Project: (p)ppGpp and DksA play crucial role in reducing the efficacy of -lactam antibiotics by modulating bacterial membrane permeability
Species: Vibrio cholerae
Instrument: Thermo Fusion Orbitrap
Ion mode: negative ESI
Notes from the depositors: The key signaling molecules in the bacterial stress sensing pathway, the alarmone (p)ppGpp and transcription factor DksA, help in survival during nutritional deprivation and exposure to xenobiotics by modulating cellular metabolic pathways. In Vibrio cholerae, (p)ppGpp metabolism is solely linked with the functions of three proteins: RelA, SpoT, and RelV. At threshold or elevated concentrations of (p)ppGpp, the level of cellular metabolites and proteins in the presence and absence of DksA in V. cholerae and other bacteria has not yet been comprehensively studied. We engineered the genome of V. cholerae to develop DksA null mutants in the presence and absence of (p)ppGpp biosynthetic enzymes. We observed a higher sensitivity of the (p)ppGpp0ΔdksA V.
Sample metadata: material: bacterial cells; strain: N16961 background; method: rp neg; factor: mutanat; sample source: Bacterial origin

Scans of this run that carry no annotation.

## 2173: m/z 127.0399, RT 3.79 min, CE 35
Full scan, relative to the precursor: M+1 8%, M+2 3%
51.4450	0.786
60.8504	0.892
67.1481	0.930
78.4441	0.791
78.9285	0.839
86.2404	1.000
112.0109	0.945

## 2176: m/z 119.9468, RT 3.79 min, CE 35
53.5409	0.095
57.3789	0.094
61.9881	1.000
63.4010	0.085
63.4325	0.085
97.9913	0.093
105.3531	0.102
118.0487	0.102

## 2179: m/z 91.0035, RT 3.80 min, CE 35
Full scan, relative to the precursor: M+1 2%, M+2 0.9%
56.3711	0.733
60.0483	1.000
60.7354	0.872
60.9432	0.942
62.1475	0.945
65.5795	0.803

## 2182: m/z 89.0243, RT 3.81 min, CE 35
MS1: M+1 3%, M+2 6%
51.9694	0.129
70.9892	0.132
89.0241	1.000

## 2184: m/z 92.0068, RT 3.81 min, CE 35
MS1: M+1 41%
50.8151	0.908
63.6518	0.920
74.7226	1.000

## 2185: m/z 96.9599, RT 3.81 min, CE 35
78.9587	0.705
79.9570	0.556
87.1207	0.049
96.9598	1.000

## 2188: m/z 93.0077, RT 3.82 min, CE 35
53.7315	0.805
58.6176	1.000
67.0131	0.845
67.7044	0.984

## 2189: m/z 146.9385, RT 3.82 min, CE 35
61.9881	1.000

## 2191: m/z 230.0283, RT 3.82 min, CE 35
53.8467	0.269
57.6704	0.313
60.4744	0.285
72.0536	0.263
84.6116	0.311
140.3467	0.307
173.5432	1.000

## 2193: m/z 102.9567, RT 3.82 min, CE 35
53.5429	1.000
55.3125	0.738
61.5325	0.832
61.9511	0.718
66.8811	0.783
71.7363	0.683
75.5205	0.695
78.1422	0.688
91.4926	0.770
94.8629	0.807

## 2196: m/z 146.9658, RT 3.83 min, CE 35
61.9881	1.000

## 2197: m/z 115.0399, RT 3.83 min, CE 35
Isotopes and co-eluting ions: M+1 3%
52.9338	0.640
60.9881	0.582
72.9217	0.576
97.9310	1.000
105.9079	0.592

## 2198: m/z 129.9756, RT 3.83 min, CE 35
61.9881	1.000

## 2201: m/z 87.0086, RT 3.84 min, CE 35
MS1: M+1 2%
50.9800	0.858
58.8475	0.964
63.3894	0.944
77.7279	0.954
84.8600	1.000

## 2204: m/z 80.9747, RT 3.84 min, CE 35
50.8195	1.000
58.1719	0.926
63.4198	0.850
65.2597	0.835
65.3364	0.810
66.6853	0.927
69.4821	0.839
78.6122	0.779

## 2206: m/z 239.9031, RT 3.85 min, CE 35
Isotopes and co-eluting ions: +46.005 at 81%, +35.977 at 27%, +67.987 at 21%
78.9914	1.000
87.1001	0.920
87.1029	0.886
180.0529	0.809
218.2749	0.787

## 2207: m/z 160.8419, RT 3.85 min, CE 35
52.0550	0.397
71.0761	0.537
73.9385	0.422
103.9889	0.495
123.9136	0.417
160.8414	1.000

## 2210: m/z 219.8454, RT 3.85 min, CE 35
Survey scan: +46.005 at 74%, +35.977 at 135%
52.1564	0.964
85.5823	1.000
105.1250	0.935
147.0109	0.829
153.6197	0.961
209.7296	0.932

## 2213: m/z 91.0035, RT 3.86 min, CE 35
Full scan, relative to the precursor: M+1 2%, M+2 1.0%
50.8171	0.925
52.4305	0.907
57.9167	1.000
60.3855	0.992
68.3792	0.964

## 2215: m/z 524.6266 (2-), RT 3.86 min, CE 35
78.9587	0.512
96.9694	0.100
111.0196	0.188
128.0349	0.239
128.0714	0.111
145.0979	0.031
158.9250	0.370
171.0771	0.077
173.5550	0.033
174.9797	0.035
176.9358	0.070
189.0877	0.590
211.0006	0.034
256.1300	0.040
272.9570	0.205
300.1198	0.178
305.0177	0.083
323.0280	0.129
384.9841	0.219
402.9946	0.576
403.9982	0.036
461.1872	0.070
515.6202	0.193
516.1207	0.052
524.6257	1.000
628.2458	0.048
646.2570	0.167
647.2597	0.057

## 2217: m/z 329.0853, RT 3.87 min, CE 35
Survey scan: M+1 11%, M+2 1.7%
61.9881	1.000

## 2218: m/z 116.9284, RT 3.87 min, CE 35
59.0135	0.032
73.0290	0.126
99.9255	1.000
116.9282	0.789

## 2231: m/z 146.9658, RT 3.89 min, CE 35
61.9881	1.000
71.0499	0.139

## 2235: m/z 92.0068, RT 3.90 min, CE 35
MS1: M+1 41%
75.1855	1.000
82.5050	0.929

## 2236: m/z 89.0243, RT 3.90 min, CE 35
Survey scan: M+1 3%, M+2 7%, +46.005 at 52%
58.2165	0.150
89.0241	1.000

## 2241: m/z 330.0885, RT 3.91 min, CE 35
61.9881	1.000

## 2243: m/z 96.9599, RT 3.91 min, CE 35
52.7891	0.050
78.9587	0.532
79.9570	0.473
96.9598	1.000

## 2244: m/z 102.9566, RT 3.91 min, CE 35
50.3522	0.847
51.1057	0.846
52.6638	1.000
68.5108	0.864
70.3619	0.896
79.3589	0.893
96.9198	0.819

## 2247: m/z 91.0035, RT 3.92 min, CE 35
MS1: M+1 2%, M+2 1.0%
50.1100	0.925
68.4056	1.000
72.0517	0.875
77.9210	0.766
79.3528	0.793

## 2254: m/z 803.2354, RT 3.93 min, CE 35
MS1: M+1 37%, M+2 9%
135.0308	0.296
267.0732	1.000

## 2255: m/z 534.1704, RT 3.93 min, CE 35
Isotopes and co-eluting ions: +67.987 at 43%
135.0309	0.474
267.0732	1.000

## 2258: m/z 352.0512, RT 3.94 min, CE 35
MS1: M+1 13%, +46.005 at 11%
61.9879	0.168
108.0200	0.048
135.0309	1.000
137.9517	0.039
148.0072	0.038
150.0418	0.108
151.0448	0.091
267.0732	0.759
284.0880	0.067
303.2369	0.043
352.0520	0.080

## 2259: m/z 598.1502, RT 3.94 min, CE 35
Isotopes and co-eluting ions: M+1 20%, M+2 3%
61.9881	1.000
135.0309	0.225
136.0340	0.055
150.0417	0.301
151.0447	0.077
267.0733	0.440
268.0769	0.272
269.0781	0.199
282.0842	0.300
283.0876	0.199
284.0896	0.142
330.0687	0.059

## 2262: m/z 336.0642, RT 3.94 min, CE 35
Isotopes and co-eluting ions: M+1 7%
59.0354	0.040
62.0159	0.052
97.8627	0.045
135.0308	1.000
136.0278	0.144
136.0341	0.561
142.8225	0.042
149.9836	0.044
149.9983	0.045
150.0053	0.050
150.0129	0.047
173.9312	0.044
202.2162	0.043
226.1074	0.043
267.0729	0.351
268.0769	0.880

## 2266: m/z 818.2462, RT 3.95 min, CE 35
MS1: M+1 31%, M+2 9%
135.0308	0.234
150.0417	0.286
267.0732	1.000
282.0840	0.587

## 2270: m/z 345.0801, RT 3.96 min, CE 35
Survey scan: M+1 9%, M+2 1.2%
61.9881	1.000

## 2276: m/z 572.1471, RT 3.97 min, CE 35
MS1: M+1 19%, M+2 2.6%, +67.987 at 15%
135.0308	0.610
150.0417	0.506
267.0732	1.000
268.0765	0.080
282.0840	0.407
304.0661	0.054
572.1461	0.545

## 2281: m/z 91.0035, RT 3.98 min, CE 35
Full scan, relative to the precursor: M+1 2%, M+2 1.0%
50.7338	1.000
51.7857	0.904
57.4912	0.919
57.4932	0.816
61.5378	0.985
62.8660	0.979
69.7621	0.875
74.2320	1.000
88.3699	0.924
89.4184	0.806

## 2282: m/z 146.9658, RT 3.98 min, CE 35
61.9880	1.000

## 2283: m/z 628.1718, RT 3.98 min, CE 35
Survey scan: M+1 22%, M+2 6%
61.9880	1.000
282.0841	0.045
345.0800	0.154

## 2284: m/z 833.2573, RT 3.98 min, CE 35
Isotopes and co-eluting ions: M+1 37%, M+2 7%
96.0482	0.057
135.0306	0.065
150.0417	0.544
240.0107	0.048
248.2482	0.054
267.0729	0.366
282.0840	1.000
304.8610	0.049
407.1497	0.055
587.0016	0.054

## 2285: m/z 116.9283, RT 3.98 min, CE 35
65.0357	0.035
73.0293	0.180
79.0940	0.034
99.9255	1.000
108.8469	0.036
116.9282	0.767

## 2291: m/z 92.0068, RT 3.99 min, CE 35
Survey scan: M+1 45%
52.8049	0.981
57.7704	1.000
59.0726	0.985
59.0987	0.883
60.8009	0.925
66.5626	0.932
73.1086	0.941

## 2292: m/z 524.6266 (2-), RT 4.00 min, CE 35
78.9587	0.492
96.9692	0.102
111.0196	0.186
128.0349	0.254
128.0711	0.118
145.0978	0.045
158.9250	0.417
171.0772	0.075
176.9354	0.077
189.0877	0.609
190.0912	0.056
238.1194	0.063
272.9581	0.156
300.1193	0.208
305.0177	0.101
323.0285	0.124
384.9843	0.269
402.9944	0.687
403.9982	0.094
461.1902	0.130
515.6194	0.192
516.1226	0.133
524.6259	1.000
628.2473	0.063
646.2565	0.251
647.2616	0.068
860.1639	0.071
1008.1815	0.044

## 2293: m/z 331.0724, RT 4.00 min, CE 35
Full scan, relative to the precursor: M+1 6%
61.9880	1.000
197.0917	0.085
197.2462	0.081
251.0005	0.090

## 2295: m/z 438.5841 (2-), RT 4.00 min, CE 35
67.8350	0.048
78.9587	1.000
80.4976	0.052
88.0399	0.052
96.9691	0.197
102.0557	0.052
111.0196	0.234
128.0349	0.524
142.0506	0.078
158.9252	0.356
160.0608	0.163
176.9355	0.105
211.0010	0.058
245.1140	0.086
272.9570	0.160
289.1039	0.182
305.0176	0.098
316.5482	0.084
323.0284	0.235
333.8549	0.049
345.1298	0.195
384.9845	0.134
395.6833	0.047
402.9948	0.504
403.9963	0.089
438.5834	0.357
474.1734	0.141
798.2125	0.061

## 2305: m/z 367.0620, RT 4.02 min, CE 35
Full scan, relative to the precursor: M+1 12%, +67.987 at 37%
61.9879	0.435
112.0471	0.108
150.0419	1.000
168.1221	0.114
282.0839	0.473

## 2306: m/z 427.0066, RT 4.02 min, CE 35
72.9372	0.770
79.0314	0.742
96.8560	0.755
124.8294	1.000
251.8047	0.892
260.7291	0.817
274.8705	0.816
294.8110	0.786

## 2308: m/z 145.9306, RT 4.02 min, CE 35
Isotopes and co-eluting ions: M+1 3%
61.9879	1.000
66.0466	0.219
100.9331	0.385
101.9335	0.289
103.1150	0.239
136.0148	0.243

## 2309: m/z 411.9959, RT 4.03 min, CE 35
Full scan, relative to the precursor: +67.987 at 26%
53.9725	0.401
150.0414	0.593
185.8833	0.521
203.9094	0.427
220.0566	0.421
233.9937	1.000
257.0222	0.463
409.4622	0.436

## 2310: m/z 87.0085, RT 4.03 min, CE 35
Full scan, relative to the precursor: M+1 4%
74.8904	0.908
77.8504	1.000
80.0191	0.984
